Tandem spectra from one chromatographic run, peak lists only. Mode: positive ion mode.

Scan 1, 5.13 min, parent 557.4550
INTENSE (above 33% of base peak): 557.4544 | MODERATE (8-33%): 121.0743, 135.0941, 161.1109, 175.1287, 187.1285, 317.1974, 411.7373, 521.4276, 539.4446

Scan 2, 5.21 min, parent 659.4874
INTENSE (above 33% of base peak): 317.1970, 365.1271, 365.2582 | MODERATE (8-33%): 277.2031, 318.2019, 365.2208, 366.1308, 366.2617 | FAINT (below 8%): 366.2267, 367.2658

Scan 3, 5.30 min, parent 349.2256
INTENSE (above 33% of base peak): 317.2479, 349.2248 | MODERATE (8-33%): 135.0559, 165.0678, 177.1083, 318.2503, 319.2159, 335.2584, 347.2593, 347.2931

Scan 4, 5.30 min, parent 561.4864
INTENSE (above 33% of base peak): 561.4871 | MODERATE (8-33%): 95.0571, 307.2534, 319.2160, 321.2677, 433.3969, 449.3607, 543.4682, 559.3792, 559.4695

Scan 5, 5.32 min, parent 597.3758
INTENSE (above 33% of base peak): 317.1980, 319.2131 | MODERATE (8-33%): 301.1290, 318.2002, 320.2169 | FAINT (below 8%): 302.1316

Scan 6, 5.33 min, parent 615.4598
INTENSE (above 33% of base peak): 317.1976, 318.2008, 319.2132 | MODERATE (8-33%): 301.1295, 320.2167, 335.2092, 337.2254 | FAINT (below 8%): 173.1104, 339.1791, 613.3722

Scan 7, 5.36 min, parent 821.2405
INTENSE (above 33% of base peak): 309.0638, 310.0670, 351.2404, 525.3134, 703.1935, 821.2380 | MODERATE (8-33%): 311.0686, 339.2804, 523.3024, 704.2027

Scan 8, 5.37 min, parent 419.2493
INTENSE (above 33% of base peak): 98.9558, 154.9877 | MODERATE (8-33%): 95.0572, 105.0420, 109.0742, 121.0751, 135.0926, 247.2274 | FAINT (below 8%): 81.0386, 265.2364

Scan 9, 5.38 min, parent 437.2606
INTENSE (above 33% of base peak): 98.9558, 154.9877, 339.2794 | MODERATE (8-33%): 95.0568, 109.0742, 121.0755, 135.0927, 173.0001, 265.2389, 340.2830

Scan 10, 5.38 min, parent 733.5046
INTENSE (above 33% of base peak): 154.9879, 183.1178, 265.2383, 339.2795 | MODERATE (8-33%): 247.2268, 251.2217, 266.2422, 279.2183, 340.2827, 419.2491

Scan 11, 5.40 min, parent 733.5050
INTENSE (above 33% of base peak): 154.9878, 265.2385, 279.2186, 339.2790 | MODERATE (8-33%): 183.1180, 251.2232, 266.2426, 280.2212, 340.2836, 419.2492

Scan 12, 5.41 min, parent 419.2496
INTENSE (above 33% of base peak): 98.9559, 154.9878 | MODERATE (8-33%): 81.0391, 95.0561, 105.0417, 135.0929, 194.0625, 353.1919, 371.2020, 403.2498

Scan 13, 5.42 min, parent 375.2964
INTENSE (above 33% of base peak): 235.1319, 249.1484, 250.1562, 251.1633, 375.2964 | MODERATE (8-33%): 157.0791, 195.0976, 208.1061, 209.1140, 223.1305

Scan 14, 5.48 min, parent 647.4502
INTENSE (above 33% of base peak): 335.2093, 647.4501 | MODERATE (8-33%): 336.2135, 645.4331 | FAINT (below 8%): 317.1979, 319.2130, 333.1947, 337.2175, 351.2400

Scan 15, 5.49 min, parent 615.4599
INTENSE (above 33% of base peak): 319.2133 | MODERATE (8-33%): 317.1964, 320.2142, 613.3714 | FAINT (below 8%): 173.1102, 211.1332, 299.1854, 315.1884, 318.2022, 321.2269

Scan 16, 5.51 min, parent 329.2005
INTENSE (above 33% of base peak): 187.0920 | MODERATE (8-33%): 171.0595, 188.0957, 199.0931, 213.1097, 227.1260 | FAINT (below 8%): 145.0420, 157.0424, 209.1159, 269.1761

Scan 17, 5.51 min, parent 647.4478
INTENSE (above 33% of base peak): 319.2135, 335.2083, 647.4495 | MODERATE (8-33%): 315.1853, 317.1974, 336.2107, 351.1833, 645.4354 | FAINT (below 8%): 320.2163, 321.2288

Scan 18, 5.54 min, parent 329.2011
INTENSE (above 33% of base peak): 149.0734, 175.0907, 187.0928, 271.1907 | MODERATE (8-33%): 109.0737, 121.0754, 171.0581, 189.1074, 213.1112, 253.1839

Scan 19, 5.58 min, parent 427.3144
INTENSE (above 33% of base peak): 93.0406, 119.0602, 133.0774, 145.0784, 147.0567, 159.0952, 165.0706, 175.0920, 409.3034, 427.3128

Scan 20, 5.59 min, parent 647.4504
INTENSE (above 33% of base peak): 647.4500 | MODERATE (8-33%): 335.2099, 337.2235 | FAINT (below 8%): 277.2033, 295.2141, 317.1979, 333.1944, 336.2132, 629.4375, 645.4345

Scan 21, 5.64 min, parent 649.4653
INTENSE (above 33% of base peak): 335.2088, 337.2242, 647.4493, 649.4647 | MODERATE (8-33%): 336.2123 | FAINT (below 8%): 315.1831, 317.1986, 338.2279, 353.2199, 355.2089

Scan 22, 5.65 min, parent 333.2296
INTENSE (above 33% of base peak): 333.2305 | MODERATE (8-33%): 149.0740, 189.1075 | FAINT (below 8%): 95.0560, 105.0420, 157.0804, 215.0401, 243.1916, 271.1957, 331.2159

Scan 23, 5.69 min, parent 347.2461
INTENSE (above 33% of base peak): 347.2465 | MODERATE (8-33%): 335.1809, 345.2343 | FAINT (below 8%): 99.0141, 121.0442, 191.1606, 261.0621, 300.0854, 317.1695, 318.2102

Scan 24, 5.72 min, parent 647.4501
INTENSE (above 33% of base peak): 335.2093, 647.4497 | MODERATE (8-33%): 336.2131 | FAINT (below 8%): 337.2184, 645.4340

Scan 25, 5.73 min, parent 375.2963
INTENSE (above 33% of base peak): 235.1330, 249.1483, 250.1556, 251.1635, 375.2957 | MODERATE (8-33%): 157.0797, 195.0980, 209.1149, 211.1303, 223.1296

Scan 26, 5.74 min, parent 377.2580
INTENSE (above 33% of base peak): 235.1320, 249.1489, 250.1555, 375.2945, 377.2579 | MODERATE (8-33%): 157.0788, 209.1144, 223.1310, 234.1254, 251.1617

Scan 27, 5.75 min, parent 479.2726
INTENSE (above 33% of base peak): 371.2105, 479.2724 | MODERATE (8-33%): 325.2040, 353.1995, 372.2143 | FAINT (below 8%): 229.0677, 307.0982, 308.1010, 354.2007, 364.1672

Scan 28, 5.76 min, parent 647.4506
INTENSE (above 33% of base peak): 335.2093, 647.4494 | MODERATE (8-33%): 336.2134, 337.2243, 645.4355 | FAINT (below 8%): 195.0805, 247.1158, 277.2040, 279.2171, 338.2297

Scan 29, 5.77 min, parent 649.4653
INTENSE (above 33% of base peak): 649.4656 | MODERATE (8-33%): 335.2098, 337.2246, 647.4496 | FAINT (below 8%): 195.0798, 221.0986, 247.1155, 317.1984, 336.2128, 338.2292

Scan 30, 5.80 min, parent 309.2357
INTENSE (above 33% of base peak): 291.2303 | MODERATE (8-33%): 81.0026, 95.0207, 105.0422, 123.0291, 133.0771, 151.0887, 165.1058, 277.2023, 292.2326

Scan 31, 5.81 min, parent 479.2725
INTENSE (above 33% of base peak): 371.2116, 479.2739 | MODERATE (8-33%): 223.0471, 225.0260, 252.0334, 281.0405, 299.0505, 300.0479, 372.2141, 477.2974

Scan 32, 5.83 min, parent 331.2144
INTENSE (above 33% of base peak): 331.2109 | MODERATE (8-33%): 81.0392, 107.0606, 133.0755, 147.0916, 149.0729, 161.1093, 171.0538, 175.1283 | FAINT (below 8%): 227.1230

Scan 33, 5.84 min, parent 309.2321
INTENSE (above 33% of base peak): 95.0197, 151.0892, 277.2022, 291.2315 | MODERATE (8-33%): 81.0385, 123.0294, 125.0708, 133.0772, 161.1103, 292.2359

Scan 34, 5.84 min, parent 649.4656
INTENSE (above 33% of base peak): 649.4650 | MODERATE (8-33%): 247.1152, 335.2086, 337.2246, 647.4471 | FAINT (below 8%): 281.1227, 336.2126, 338.2278, 547.3578, 646.4382

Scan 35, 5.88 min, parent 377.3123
INTENSE (above 33% of base peak): 157.0788, 159.0949, 377.3118 | MODERATE (8-33%): 107.0583, 142.0537, 149.1095, 158.0824, 171.0955, 252.1717, 253.1786

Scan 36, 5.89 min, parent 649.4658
INTENSE (above 33% of base peak): 335.2092, 337.2245, 649.4651 | MODERATE (8-33%): 336.2124, 338.2289 | FAINT (below 8%): 235.1148, 647.4481

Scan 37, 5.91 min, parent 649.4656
INTENSE (above 33% of base peak): 335.2089, 337.2245, 649.4648 | MODERATE (8-33%): 336.2125, 338.2283, 647.4487 | FAINT (below 8%): 195.0797, 281.1232, 339.2325, 646.4367

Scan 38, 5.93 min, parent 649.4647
INTENSE (above 33% of base peak): 335.2093, 337.2248, 649.4651 | MODERATE (8-33%): 195.0798, 336.2122, 338.2292, 647.4478 | FAINT (below 8%): 281.1242, 333.1949, 646.4394

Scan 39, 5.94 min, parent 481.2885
INTENSE (above 33% of base peak): 355.2148, 481.2877 | MODERATE (8-33%): 356.2188 | FAINT (below 8%): 373.2274

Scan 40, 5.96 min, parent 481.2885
INTENSE (above 33% of base peak): 355.2154, 481.2879 | MODERATE (8-33%): 356.2191 | FAINT (below 8%): 357.2208, 373.2296, 479.3051

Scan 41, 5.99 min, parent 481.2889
INTENSE (above 33% of base peak): 355.2160, 481.2884 | MODERATE (8-33%): 356.2175 | FAINT (below 8%): 187.0911, 337.2602, 357.2224, 373.2303, 479.2749, 479.3158

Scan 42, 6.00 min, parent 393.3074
INTENSE (above 33% of base peak): 157.0789, 195.0973, 209.1153, 223.1316, 235.1314, 249.1480, 250.1552, 251.1638, 375.2955 | MODERATE (8-33%): 221.1165

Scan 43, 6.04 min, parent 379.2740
INTENSE (above 33% of base peak): 157.0789, 377.3086, 379.2748 | MODERATE (8-33%): 159.0958, 195.0957, 197.1137, 236.1393, 250.1548, 251.1594, 376.3027

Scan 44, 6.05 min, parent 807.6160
INTENSE (above 33% of base peak): 247.0791, 359.1378, 451.3134, 471.1950 | MODERATE (8-33%): 135.0172, 360.1411, 379.2740, 452.3172, 583.2516, 695.3063

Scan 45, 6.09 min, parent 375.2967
INTENSE (above 33% of base peak): 235.1324, 249.1479, 250.1555, 375.2959 | MODERATE (8-33%): 157.0781, 195.0975, 209.1146, 223.1312, 236.1353, 251.1623

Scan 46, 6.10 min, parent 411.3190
INTENSE (above 33% of base peak): 157.0793, 183.0948, 195.0979, 199.1298, 249.1478, 250.1532, 251.1641, 287.1861, 375.2950, 393.3078

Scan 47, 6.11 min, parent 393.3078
INTENSE (above 33% of base peak): 157.0800, 195.0963, 209.1142, 223.1303, 234.1248, 249.1482, 250.1548, 251.1636, 267.1606, 375.2974

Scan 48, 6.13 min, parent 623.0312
INTENSE (above 33% of base peak): 540.0034, 623.0319 | MODERATE (8-33%): 393.9646, 455.9836, 475.9891, 477.9861, 558.0153 | FAINT (below 8%): 331.9417, 415.9658, 541.0046

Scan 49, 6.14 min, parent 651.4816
INTENSE (above 33% of base peak): 651.4819 | MODERATE (8-33%): 337.2248 | FAINT (below 8%): 281.1231, 338.2284, 553.3831, 554.3906, 635.4364, 636.4507, 648.4518, 649.4618

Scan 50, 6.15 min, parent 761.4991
INTENSE (above 33% of base peak): 491.3695, 545.4169, 613.4816 | MODERATE (8-33%): 184.0537, 263.2234, 277.2032, 492.3727, 531.4025, 546.4199, 614.4858

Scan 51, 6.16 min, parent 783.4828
INTENSE (above 33% of base peak): 184.0532, 685.5035, 686.5073, 783.4827 | MODERATE (8-33%): 635.4673, 687.5112 | FAINT (below 8%): 345.2281, 513.3539, 611.3293, 653.4763

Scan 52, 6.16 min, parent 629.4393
INTENSE (above 33% of base peak): 317.1977, 335.2091, 629.4379 | MODERATE (8-33%): 318.2019, 319.2125, 615.4588, 627.4207 | FAINT (below 8%): 336.2118, 353.2210, 531.4015

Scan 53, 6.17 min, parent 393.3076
INTENSE (above 33% of base peak): 195.0974, 209.1145, 221.1169, 223.1311, 227.1261, 241.1430, 249.1487, 267.1611, 305.2144, 375.2968

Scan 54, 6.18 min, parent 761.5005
INTENSE (above 33% of base peak): 491.3692, 492.3729, 545.4173, 546.4208, 613.4823 | MODERATE (8-33%): 184.0535, 263.2230, 337.2647, 531.4029, 614.4842

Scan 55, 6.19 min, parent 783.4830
INTENSE (above 33% of base peak): 184.0536, 685.5040, 686.5057, 783.4829 | MODERATE (8-33%): 513.3514, 611.3356, 635.4663, 687.5095, 780.5520, 781.5568

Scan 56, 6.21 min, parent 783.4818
INTENSE (above 33% of base peak): 184.0538, 685.5037, 686.5062, 783.4811 | MODERATE (8-33%): 513.3535, 611.3312, 635.4615, 687.5086 | FAINT (below 8%): 567.3994, 653.4774

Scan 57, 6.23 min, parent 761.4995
INTENSE (above 33% of base peak): 491.3692, 492.3735, 545.4178, 613.4825 | MODERATE (8-33%): 109.0737, 184.0534, 277.2030, 531.4018, 546.4208, 614.4861

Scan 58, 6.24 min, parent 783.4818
INTENSE (above 33% of base peak): 184.0537, 685.5028, 686.5077 | MODERATE (8-33%): 513.3542, 599.5060, 635.4648, 783.4805 | FAINT (below 8%): 481.2952, 611.3304, 687.5051

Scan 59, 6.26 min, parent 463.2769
INTENSE (above 33% of base peak): 355.2148, 463.2767 | MODERATE (8-33%): 356.2181 | FAINT (below 8%): 131.0216, 357.2220, 373.2266

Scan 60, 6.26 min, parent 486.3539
INTENSE (above 33% of base peak): 149.1093, 315.2203 | MODERATE (8-33%): 109.0371, 191.0872, 219.1931, 245.1377, 316.2235 | FAINT (below 8%): 107.0584, 163.1266, 173.0749

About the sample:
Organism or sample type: Ramaria stricta
Instrument: impact HD
Material: mushroom fruiting body tissue
Setting: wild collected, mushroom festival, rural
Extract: methanol
Study: Mount Pisgah Mushrooms 2019 Samples
Accession: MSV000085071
